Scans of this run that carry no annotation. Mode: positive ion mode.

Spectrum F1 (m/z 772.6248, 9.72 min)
top (> 70 %) | 184.0508
low (≤ 10 %) | 772.6267; 185.0535; 497.3053; 355.0594

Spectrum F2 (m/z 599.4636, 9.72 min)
top (> 70 %) | 599.4637; 597.4477
mid (10–30 %) | 341.1965; 343.2146
low (≤ 10 %) | 345.2286; 596.4348; 581.4526; 344.2176; 580.5690; 342.2044; 325.2016

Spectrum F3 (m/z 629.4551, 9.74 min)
top (> 70 %) | 629.4557
high (30–70 %) | 325.2019
mid (10–30 %) | 627.4484; 327.2162; 326.2067; 626.5356
low (≤ 10 %) | 328.2229; 343.2151; 627.5374; 341.1999; 568.4585; 345.2300; 323.1855; 311.2118; 135.0887; 567.4420; 231.1169; 608.6227; 158.9380; 569.4615; 218.1353; 359.2114

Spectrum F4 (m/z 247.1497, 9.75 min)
top (> 70 %) | 124.0578
mid (10–30 %) | 148.0599; 165.0877
low (≤ 10 %) | 83.0240; 125.0592; 135.9451

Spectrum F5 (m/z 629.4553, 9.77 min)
top (> 70 %) | 629.4583
high (30–70 %) | 627.4487; 327.2180
mid (10–30 %) | 325.2015; 626.5333; 341.1985; 627.5352; 343.2133; 373.2256
low (≤ 10 %) | 626.4667; 371.2101; 569.4540; 326.2066; 342.2028; 328.2179; 231.1172; 357.1938; 608.6275; 323.1868; 355.0598; 568.4432; 311.2009

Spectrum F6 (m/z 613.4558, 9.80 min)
top (> 70 %) | 613.4572
high (30–70 %) | 611.4426
mid (10–30 %) | 327.2170; 325.2014
low (≤ 10 %) | 326.2067; 357.1952; 610.4544; 359.2115; 328.2198; 553.4204; 343.2172; 297.1911; 555.4287; 198.1289; 239.2182; 284.8026; 610.6794; 610.5073; 159.0907; 298.1966; 83.0489; 84.9935

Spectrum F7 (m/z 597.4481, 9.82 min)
top (> 70 %) | 597.4486
mid (10–30 %) | 341.1979; 595.4319
low (≤ 10 %) | 342.2018; 343.2113; 339.1845; 313.2596; 581.4557; 344.2175; 513.3877; 345.2312; 594.4277; 339.2779; 459.3694; 553.4514; 159.0905; 579.4271; 583.4677; 501.3889; 340.1848; 551.4136; 580.5580

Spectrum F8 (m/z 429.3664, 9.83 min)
top (> 70 %) | 165.0664
mid (10–30 %) | 177.0680; 191.0846; 163.0881; 205.1016; 149.0698; 429.3677
low (≤ 10 %) | 166.0703; 219.1171; 175.0879; 151.0486; 159.0918; 137.0677; 167.0455; 427.2935; 233.1359; 177.1045; 289.2035; 201.1063; 192.0921

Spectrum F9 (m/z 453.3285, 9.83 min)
top (> 70 %) | 187.0143
mid (10–30 %) | 453.3301; 188.0181
low (≤ 10 %) | 205.0242

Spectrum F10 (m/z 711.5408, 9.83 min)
top (> 70 %) | 711.5403
low (≤ 10 %) | 586.5168; 184.0513; 332.2831; 587.5228; 358.2927; 709.5316; 429.2699; 482.3224; 279.0744; 607.3912; 708.6234; 585.5152; 407.2775; 135.0916; 235.0766; 708.5756; 356.1869; 645.4993; 200.9357; 708.5049; 337.2607

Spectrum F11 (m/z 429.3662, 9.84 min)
top (> 70 %) | 165.0663
mid (10–30 %) | 191.0846; 205.1007; 429.3656; 163.0872; 149.0698; 177.0675; 166.0712
low (≤ 10 %) | 219.1186; 175.0891; 137.0680; 233.1358; 187.0896; 135.0514; 159.0920; 173.1102

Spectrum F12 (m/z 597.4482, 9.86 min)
top (> 70 %) | 597.4484
mid (10–30 %) | 341.1987; 595.4318; 343.2164
low (≤ 10 %) | 339.1803; 342.2022; 583.4758; 345.2272; 340.1838; 580.5553; 551.4009; 344.2155; 289.1664; 579.4477; 324.3231; 323.1881; 342.3134; 340.3160; 594.5244; 594.4144; 159.0532; 594.4496

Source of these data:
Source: Sarcophyton glaucum
Instrument: maXis
Sample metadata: extract: dichloromethane-methanol (1:1); strain: S. glaucum clade D; setting: Wonder Channel; material: soft coral crude extract; latitude and longitude as deposited: 7.18 N, 134.36 E; method: C18 reverse phase, ESI positive, maXis
Dataset: Sarcophyton coral samples from Palau
Keywords: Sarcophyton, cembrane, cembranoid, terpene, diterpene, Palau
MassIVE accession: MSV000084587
